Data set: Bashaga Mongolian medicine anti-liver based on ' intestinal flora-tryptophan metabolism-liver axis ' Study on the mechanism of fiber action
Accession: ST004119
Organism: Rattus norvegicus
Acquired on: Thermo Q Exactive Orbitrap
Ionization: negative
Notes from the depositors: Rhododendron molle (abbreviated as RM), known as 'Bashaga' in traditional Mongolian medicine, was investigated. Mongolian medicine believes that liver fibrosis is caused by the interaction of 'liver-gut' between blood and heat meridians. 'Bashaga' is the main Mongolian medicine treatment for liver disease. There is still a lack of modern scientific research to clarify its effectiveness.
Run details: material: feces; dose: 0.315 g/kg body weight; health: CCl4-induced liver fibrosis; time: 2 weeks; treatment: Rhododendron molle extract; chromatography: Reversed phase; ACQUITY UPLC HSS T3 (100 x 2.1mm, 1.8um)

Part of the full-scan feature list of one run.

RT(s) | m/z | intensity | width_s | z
389 | 271.191 | 8.3e4 | 9 | -
389 | 496.412 | 6.1e4 | 11 | -
389 | 223.206 | 5.3e4 | 13 | -
389 | 481.316 | 4.4e4 | 20 | -
389 | 506.320 | 4.3e4 | 43 | -
389 | 653.425 | 4.1e4 | 30 | -
389 | 435.311 | 3.4e4 | 13 | -
392 | 469.295 | 4.0e5 | 11 | 1
392 | 389.200 | 2.0e5 | 11 | 1
392 | 283.191 | 2.0e5 | 9 | -
392 | 563.145 | 1.2e5 | 9 | -
392 | 527.267 | 5.9e4 | 22 | -
392 | 389.310 | 5.1e4 | 13 | -
392 | 306.815 | 4.9e4 | 28 | -
392 | 158.977 | 4.0e4 | 50 | -
392 | 655.346 | 3.8e4 | 28 | -
392 | 212.987 | 3.5e4 | 43 | -
392 | 465.231 | 3.2e4 | 17 | -
394 | 305.176 | 3.5e5 | 9 | 1
394 | 453.231 | 3.0e5 | 11 | 1
394 | 408.251 | 2.1e5 | 9 | 1
394 | 417.301 | 1.1e5 | 9 | -
394 | 249.113 | 1.0e5 | 11 | -
394 | 441.300 | 8.6e4 | 9 | -
394 | 320.886 | 5.5e4 | 35 | -
394 | 379.211 | 5.0e4 | 15 | -
394 | 438.103 | 4.7e4 | 13 | -
394 | 197.909 | 4.3e4 | 63 | -
394 | 657.457 | 3.6e4 | 9 | -
394 | 521.293 | 3.3e4 | 13 | -
396 | 387.254 | 2.9e5 | 11 | 1
396 | 475.343 | 2.8e5 | 24 | -
396 | 433.259 | 1.4e5 | 11 | -
396 | 361.242 | 1.1e5 | 9 | -
396 | 339.254 | 5.9e4 | 19 | -
396 | 458.300 | 5.9e4 | 26 | -
396 | 111.019 | 4.7e4 | 71 | -
396 | 595.421 | 4.2e4 | 30 | -
396 | 363.217 | 4.0e4 | 9 | -
396 | 531.331 | 3.7e4 | 17 | -
398 | 445.296 | 4.8e5 | 9 | 1
398 | 538.354 | 3.1e5 | 7 | -
398 | 388.307 | 1.9e5 | 13 | -
398 | 639.447 | 1.5e5 | 65 | 1
398 | 225.926 | 1.4e5 | 32 | -
398 | 350.237 | 9.0e4 | 15 | -
398 | 417.264 | 8.0e4 | 9 | -
398 | 383.190 | 6.7e4 | 13 | -
398 | 614.975 | 6.5e4 | 13 | -
398 | 419.243 | 6.2e4 | 9 | -
398 | 540.361 | 6.0e4 | 13 | -
398 | 447.275 | 4.8e4 | 33 | -
398 | 524.297 | 4.7e4 | 9 | -
398 | 375.220 | 3.9e4 | 32 | -
398 | 226.909 | 3.2e4 | 19 | -
400 | 459.312 | 4.2e5 | 13 | 1
400 | 483.313 | 2.6e5 | 13 | -
400 | 539.299 | 2.1e5 | 20 | 1
400 | 295.155 | 1.6e5 | 9 | -
400 | 504.369 | 9.6e4 | 13 | -
403 | 621.400 | 4.6e5 | 11 | 1
403 | 637.242 | 2.0e5 | 11 | 1
403 | 617.240 | 1.8e5 | 17 | 1
403 | 194.081 | 1.8e5 | 7 | -
403 | 405.231 | 1.3e5 | 13 | -
403 | 467.314 | 1.2e5 | 13 | -
403 | 589.326 | 1.1e5 | 9 | -
403 | 623.325 | 1.1e5 | 11 | -
403 | 359.280 | 1.1e5 | 11 | -
403 | 510.307 | 6.6e4 | 9 | -
403 | 413.163 | 5.7e4 | 13 | -
403 | 622.166 | 5.4e4 | 9 | -
403 | 190.014 | 4.0e4 | 39 | -
405 | 215.164 | 3.2e5 | 9 | -
405 | 618.173 | 2.8e5 | 15 | 1
405 | 316.082 | 2.0e5 | 9 | -
405 | 120.897 | 1.3e5 | 71 | -
405 | 341.269 | 1.1e5 | 7 | -
405 | 307.191 | 1.0e5 | 17 | -
405 | 476.346 | 9.7e4 | 26 | -
405 | 191.107 | 9.5e4 | 48 | -
405 | 331.191 | 7.3e4 | 15 | -
405 | 557.351 | 7.3e4 | 26 | -
405 | 337.238 | 6.6e4 | 11 | -
405 | 421.307 | 6.0e4 | 11 | -
405 | 403.296 | 6.0e4 | 9 | -
405 | 877.529 | 6.0e4 | 17 | -
405 | 311.168 | 5.1e4 | 56 | -
405 | 407.257 | 3.6e4 | 33 | -
407 | 603.262 | 4.5e5 | 15 | -
407 | 506.249 | 3.2e5 | 11 | 1
407 | 523.240 | 2.9e5 | 11 | -
407 | 538.187 | 2.9e5 | 11 | -
407 | 403.248 | 2.5e5 | 11 | 1
407 | 345.210 | 1.8e5 | 15 | -
407 | 309.207 | 1.4e5 | 13 | -
407 | 489.194 | 1.3e5 | 15 | -
407 | 620.251 | 1.2e5 | 17 | 1
407 | 377.210 | 1.2e5 | 11 | -
407 | 181.071 | 1.1e5 | 105 | -
407 | 480.341 | 9.8e4 | 11 | -
407 | 605.263 | 9.2e4 | 13 | -
407 | 425.246 | 8.8e4 | 11 | -
407 | 307.155 | 8.0e4 | 9 | -
407 | 481.299 | 6.4e4 | 17 | -
407 | 199.886 | 6.3e4 | 56 | -
407 | 241.216 | 6.3e4 | 15 | -
407 | 541.374 | 5.5e4 | 63 | -
407 | 581.168 | 5.0e4 | 13 | -
407 | 129.054 | 4.9e4 | 51 | -
407 | 705.229 | 4.0e4 | 11 | -
409 | 450.262 | 4.7e5 | 15 | 1
409 | 435.275 | 4.6e5 | 11 | 1
409 | 383.328 | 3.4e5 | 9 | -
409 | 847.608 | 3.3e5 | 9 | 1
409 | 469.295 | 3.1e5 | 11 | -
409 | 542.310 | 2.2e5 | 9 | -
409 | 538.314 | 2.0e5 | 13 | -
409 | 557.256 | 1.9e5 | 11 | -
409 | 917.685 | 1.8e5 | 11 | 1
409 | 425.291 | 1.5e5 | 43 | 1
409 | 523.327 | 1.3e5 | 11 | -
409 | 558.260 | 1.3e5 | 6 | -
409 | 478.362 | 1.2e5 | 11 | -
409 | 671.249 | 1.2e5 | 13 | 1
409 | 582.196 | 1.1e5 | 9 | 1
409 | 449.291 | 1.1e5 | 15 | -
409 | 587.289 | 9.5e4 | 15 | -
409 | 593.306 | 7.5e4 | 11 | -
409 | 688.238 | 7.2e4 | 13 | -
409 | 610.296 | 7.1e4 | 9 | -
409 | 351.184 | 7.1e4 | 17 | -
409 | 469.316 | 6.4e4 | 35 | -
409 | 237.061 | 5.0e4 | 13 | -
409 | 146.023 | 4.7e4 | 28 | -
411 | 266.103 | 4.0e5 | 9 | -
411 | 759.431 | 2.9e5 | 9 | 1
411 | 642.466 | 2.2e5 | 36 | 1
411 | 501.289 | 2.0e5 | 13 | -
411 | 584.320 | 1.5e5 | 9 | -
411 | 215.880 | 1.1e5 | 77 | 1
411 | 533.257 | 8.6e4 | 9 | -
411 | 593.406 | 8.4e4 | 11 | -
411 | 538.292 | 6.3e4 | 11 | -
411 | 332.174 | 5.7e4 | 54 | -
411 | 783.170 | 3.8e4 | 13 | -
411 | 177.091 | 3.6e4 | 13 | -
413 | 622.186 | 2.2e5 | 11 | 1
413 | 620.190 | 1.9e5 | 13 | -
413 | 455.247 | 1.8e5 | 13 | -
413 | 336.859 | 1.7e5 | 20 | -
413 | 467.247 | 7.9e4 | 9 | -
413 | 497.321 | 7.7e4 | 11 | -
413 | 395.210 | 7.5e4 | 11 | -
413 | 423.311 | 7.1e4 | 11 | -
413 | 555.332 | 6.6e4 | 20 | -
413 | 465.286 | 6.2e4 | 15 | -
413 | 667.253 | 4.6e4 | 13 | -
413 | 148.918 | 4.6e4 | 26 | -
416 | 445.296 | 4.7e5 | 9 | 1
416 | 455.280 | 3.7e5 | 9 | 1
416 | 584.212 | 2.1e5 | 11 | 1
416 | 257.819 | 1.8e5 | 22 | -
416 | 481.353 | 1.6e5 | 11 | -
416 | 197.889 | 1.5e5 | 61 | -
416 | 760.387 | 1.3e5 | 9 | -
416 | 556.349 | 1.3e5 | 28 | -
416 | 611.229 | 7.9e4 | 20 | -
416 | 205.839 | 6.8e4 | 39 | -
416 | 299.259 | 6.7e4 | 9 | -
416 | 685.364 | 6.6e4 | 15 | -
416 | 316.017 | 6.5e4 | 9 | -
416 | 308.864 | 6.0e4 | 22 | -
416 | 188.932 | 5.4e4 | 17 | -
416 | 169.886 | 4.7e4 | 15 | -
416 | 325.238 | 4.7e4 | 17 | -
416 | 258.916 | 4.1e4 | 43 | -
416 | 421.296 | 3.9e4 | 15 | -
416 | 275.906 | 3.5e4 | 15 | -
416 | 419.280 | 3.2e4 | 15 | -
418 | 476.278 | 4.5e5 | 9 | -
418 | 239.903 | 3.7e5 | 20 | -
418 | 149.912 | 3.0e5 | 54 | -
418 | 537.325 | 2.2e5 | 17 | 1
418 | 441.300 | 1.7e5 | 13 | -
418 | 621.400 | 1.7e5 | 9 | -
418 | 243.196 | 1.1e5 | 13 | -
418 | 221.842 | 8.5e4 | 17 | -
418 | 180.899 | 8.4e4 | 30 | -
418 | 539.190 | 7.9e4 | 9 | -
418 | 511.363 | 7.2e4 | 41 | -
418 | 427.284 | 6.1e4 | 17 | -
418 | 259.816 | 5.8e4 | 24 | -
418 | 257.212 | 5.6e4 | 22 | -
418 | 249.849 | 5.1e4 | 37 | -
418 | 226.908 | 4.0e4 | 17 | -
418 | 338.859 | 3.9e4 | 9 | -
418 | 555.176 | 3.8e4 | 17 | -
418 | 105.959 | 3.6e4 | 39 | -
418 | 314.817 | 3.6e4 | 13 | -
418 | 232.858 | 3.6e4 | 11 | -
418 | 222.913 | 3.5e4 | 15 | -
420 | 213.916 | 4.8e5 | 22 | -
420 | 224.908 | 4.6e5 | 61 | -
420 | 490.353 | 3.5e5 | 9 | 1
420 | 493.353 | 3.5e5 | 15 | 1
420 | 491.266 | 3.4e5 | 9 | -
420 | 324.846 | 1.3e5 | 17 | -
420 | 104.927 | 1.0e5 | 56 | -
420 | 587.322 | 8.9e4 | 7 | -
420 | 226.823 | 8.7e4 | 26 | -
420 | 146.922 | 8.1e4 | 50 | -
420 | 484.316 | 7.7e4 | 9 | -
420 | 144.942 | 7.0e4 | 56 | -
420 | 531.298 | 6.8e4 | 17 | -
420 | 123.901 | 6.3e4 | 22 | -
420 | 362.875 | 6.0e4 | 48 | -
420 | 431.316 | 5.2e4 | 22 | -
420 | 215.868 | 4.3e4 | 15 | -
420 | 297.827 | 4.1e4 | 11 | -
420 | 306.815 | 3.7e4 | 15 | -
420 | 155.896 | 3.6e4 | 37 | -
420 | 229.915 | 3.4e4 | 22 | -
422 | 473.363 | 3.5e5 | 9 | 1
422 | 249.149 | 3.5e5 | 7 | -
422 | 103.919 | 2.9e5 | 71 | -
422 | 222.829 | 2.8e5 | 54 | -
422 | 207.918 | 2.7e5 | 61 | -
422 | 209.948 | 2.3e5 | 17 | -
422 | 323.222 | 2.2e5 | 9 | -
422 | 240.902 | 1.9e5 | 52 | -
422 | 193.910 | 1.9e5 | 52 | -
422 | 255.822 | 1.7e5 | 20 | -
422 | 237.222 | 1.5e5 | 11 | -
422 | 247.892 | 1.2e5 | 17 | -
422 | 723.380 | 1.1e5 | 11 | -
422 | 343.249 | 1.1e5 | 9 | -
422 | 219.845 | 1.1e5 | 41 | -
422 | 307.856 | 1.1e5 | 48 | -
422 | 144.922 | 1.0e5 | 37 | -
422 | 176.836 | 1.0e5 | 41 | -
422 | 614.330 | 9.5e4 | 9 | -
422 | 218.876 | 8.8e4 | 15 | -
422 | 213.882 | 7.9e4 | 61 | -
422 | 207.836 | 7.2e4 | 20 | -
422 | 518.320 | 7.1e4 | 9 | -
422 | 472.273 | 5.3e4 | 9 | -
422 | 325.202 | 4.9e4 | 43 | -
422 | 467.283 | 4.7e4 | 28 | -
422 | 246.895 | 4.2e4 | 13 | -
422 | 112.998 | 3.7e4 | 15 | -
422 | 182.918 | 3.3e4 | 17 | -
424 | 224.826 | 2.7e5 | 54 | -
424 | 201.801 | 2.5e5 | 56 | -
424 | 565.334 | 2.4e5 | 9 | -
424 | 549.344 | 1.7e5 | 9 | -
424 | 405.264 | 8.3e4 | 11 | -
424 | 136.890 | 8.2e4 | 26 | -
424 | 606.192 | 7.4e4 | 9 | -
424 | 125.872 | 6.1e4 | 26 | -
424 | 443.280 | 6.0e4 | 22 | -
424 | 225.149 | 5.9e4 | 73 | -
424 | 244.896 | 5.6e4 | 17 | -
424 | 549.288 | 5.2e4 | 9 | -
424 | 500.312 | 5.0e4 | 9 | -
424 | 517.298 | 4.8e4 | 9 | -
424 | 525.379 | 4.7e4 | 22 | -
424 | 328.052 | 4.1e4 | 13 | -
424 | 521.257 | 3.9e4 | 17 | -
424 | 245.903 | 3.3e4 | 17 | -
426 | 577.364 | 3.5e5 | 9 | -
426 | 501.283 | 2.5e5 | 9 | 1
426 | 429.300 | 1.3e5 | 9 | -
426 | 393.265 | 1.1e5 | 7 | -
426 | 118.926 | 5.5e4 | 22 | -
426 | 201.905 | 4.5e4 | 7 | -
426 | 155.864 | 4.3e4 | 20 | -
426 | 192.928 | 3.9e4 | 17 | -
426 | 524.367 | 3.7e4 | 24 | -
429 | 347.223 | 2.8e5 | 15 | -
429 | 269.212 | 6.2e4 | 13 | -
431 | 643.322 | 5.5e5 | 13 | -
431 | 512.322 | 4.3e5 | 13 | -
431 | 164.835 | 3.2e5 | 21 | -
431 | 503.337 | 2.5e5 | 15 | -
433 | 231.931 | 4.9e5 | 10 | -
433 | 873.546 | 4.3e5 | 10 | 1
433 | 479.337 | 4.2e5 | 13 | -
433 | 549.253 | 1.3e5 | 10 | -
433 | 521.329 | 1.3e5 | 17 | -
435 | 535.272 | 5.4e5 | 10 | -
435 | 821.532 | 5.4e5 | 10 | -
435 | 371.189 | 5.3e5 | 8 | -
435 | 187.941 | 5.2e5 | 10 | -
435 | 474.208 | 4.8e5 | 8 | -
435 | 160.024 | 4.5e5 | 12 | -
435 | 126.904 | 2.7e5 | 10 | -
435 | 460.082 | 2.7e5 | 8 | -
435 | 325.184 | 2.5e5 | 17 | -
435 | 511.272 | 2.5e5 | 12 | -
435 | 351.184 | 1.9e5 | 8 | -
435 | 432.057 | 1.6e5 | 15 | -
435 | 563.335 | 1.5e5 | 15 | -
435 | 511.308 | 1.4e5 | 19 | -
437 | 135.970 | 5.2e5 | 15 | -
437 | 501.321 | 4.6e5 | 10 | -
437 | 459.348 | 4.4e5 | 8 | -
437 | 489.215 | 4.3e5 | 12 | -
437 | 890.535 | 3.2e5 | 10 | -
437 | 523.364 | 1.9e5 | 41 | -
437 | 906.484 | 1.3e5 | 10 | -
437 | 735.444 | 1.2e5 | 19 | -
437 | 407.279 | 1.1e5 | 17 | -
437 | 453.321 | 1.0e5 | 23 | -
439 | 481.181 | 5.6e5 | 12 | -
439 | 521.293 | 5.5e5 | 15 | 1
439 | 508.200 | 4.5e5 | 15 | -
439 | 539.216 | 3.5e5 | 15 | -
439 | 873.472 | 2.6e5 | 12 | -
439 | 900.490 | 2.6e5 | 12 | -
439 | 875.602 | 2.2e5 | 12 | -
439 | 475.247 | 2.2e5 | 15 | -
441 | 132.866 | 5.8e5 | 28 | -
441 | 134.864 | 3.3e5 | 34 | -
441 | 153.899 | 2.1e5 | 6 | -
441 | 277.180 | 2.0e5 | 8 | -
441 | 573.196 | 1.6e5 | 6 | -
441 | 553.130 | 1.4e5 | 9 | -
441 | 639.447 | 1.4e5 | 17 | -
443 | 170.883 | 5.2e5 | 42 | -
443 | 124.890 | 5.0e5 | 65 | -
443 | 186.897 | 4.2e5 | 55 | -
443 | 180.918 | 2.5e5 | 65 | -
443 | 191.854 | 2.5e5 | 13 | -
443 | 527.259 | 2.2e5 | 9 | -
443 | 550.111 | 2.2e5 | 9 | -
443 | 552.107 | 2.2e5 | 9 | -
443 | 212.884 | 2.1e5 | 48 | -
443 | 559.197 | 1.9e5 | 11 | -
443 | 145.861 | 1.7e5 | 17 | -
443 | 542.369 | 1.6e5 | 11 | 1
443 | 120.897 | 1.1e5 | 52 | -
443 | 265.217 | 1.0e5 | 9 | -
443 | 139.872 | 9.8e4 | 13 | -
443 | 556.120 | 9.6e4 | 13 | -
443 | 521.242 | 9.4e4 | 9 | -
443 | 363.254 | 8.7e4 | 11 | -
443 | 543.168 | 7.8e4 | 9 | -
443 | 463.306 | 7.6e4 | 24 | -
443 | 159.877 | 6.5e4 | 13 | -
445 | 337.205 | 5.2e5 | 11 | -
445 | 487.343 | 3.1e5 | 9 | 1
445 | 479.374 | 2.1e5 | 20 | 1
445 | 201.801 | 1.9e5 | 74 | -
445 | 607.330 | 1.2e5 | 9 | -
445 | 225.926 | 8.2e4 | 48 | -
445 | 534.306 | 7.9e4 | 13 | -
445 | 195.138 | 7.6e4 | 13 | -
445 | 553.283 | 7.4e4 | 11 | -
445 | 498.297 | 7.2e4 | 9 | -
445 | 239.128 | 7.1e4 | 31 | -
445 | 445.295 | 5.5e4 | 15 | -
445 | 473.290 | 5.2e4 | 50 | -
445 | 635.416 | 5.1e4 | 9 | -
445 | 453.300 | 4.2e4 | 13 | -
447 | 293.212 | 1.9e5 | 13 | -
447 | 393.266 | 1.7e5 | 9 | -
447 | 551.304 | 1.5e5 | 17 | 1
447 | 427.321 | 1.4e5 | 7 | -
447 | 487.306 | 1.3e5 | 15 | -
447 | 364.252 | 1.1e5 | 9 | -
447 | 191.945 | 6.7e4 | 50 | -
447 | 556.349 | 4.6e4 | 13 | -
447 | 423.275 | 4.6e4 | 17 | -
447 | 407.257 | 4.5e4 | 33 | -
447 | 555.334 | 3.4e4 | 11 | -
450 | 847.608 | 5.6e5 | 9 | 1
450 | 635.226 | 5.6e5 | 7 | -
450 | 601.246 | 5.6e5 | 11 | 1
450 | 618.153 | 4.9e5 | 7 | 1
450 | 616.157 | 4.7e5 | 9 | -
450 | 608.207 | 3.5e5 | 7 | 1
450 | 540.294 | 3.3e5 | 7 | 1
450 | 293.248 | 2.7e5 | 11 | -
450 | 637.226 | 2.1e5 | 11 | -
450 | 618.235 | 1.7e5 | 7 | -
450 | 188.894 | 1.3e5 | 48 | -
450 | 643.177 | 9.9e4 | 9 | -
450 | 574.215 | 9.6e4 | 9 | -
450 | 502.325 | 9.6e4 | 9 | -
450 | 511.363 | 8.7e4 | 9 | -
450 | 441.301 | 8.2e4 | 17 | -
450 | 539.303 | 6.7e4 | 15 | -
450 | 626.185 | 5.7e4 | 9 | -
450 | 176.034 | 4.9e4 | 31 | -
450 | 496.336 | 4.7e4 | 13 | -
452 | 224.908 | 5.4e5 | 70 | -
452 | 128.009 | 4.3e5 | 103 | -
452 | 213.916 | 3.1e5 | 52 | -
452 | 103.919 | 2.2e5 | 65 | -
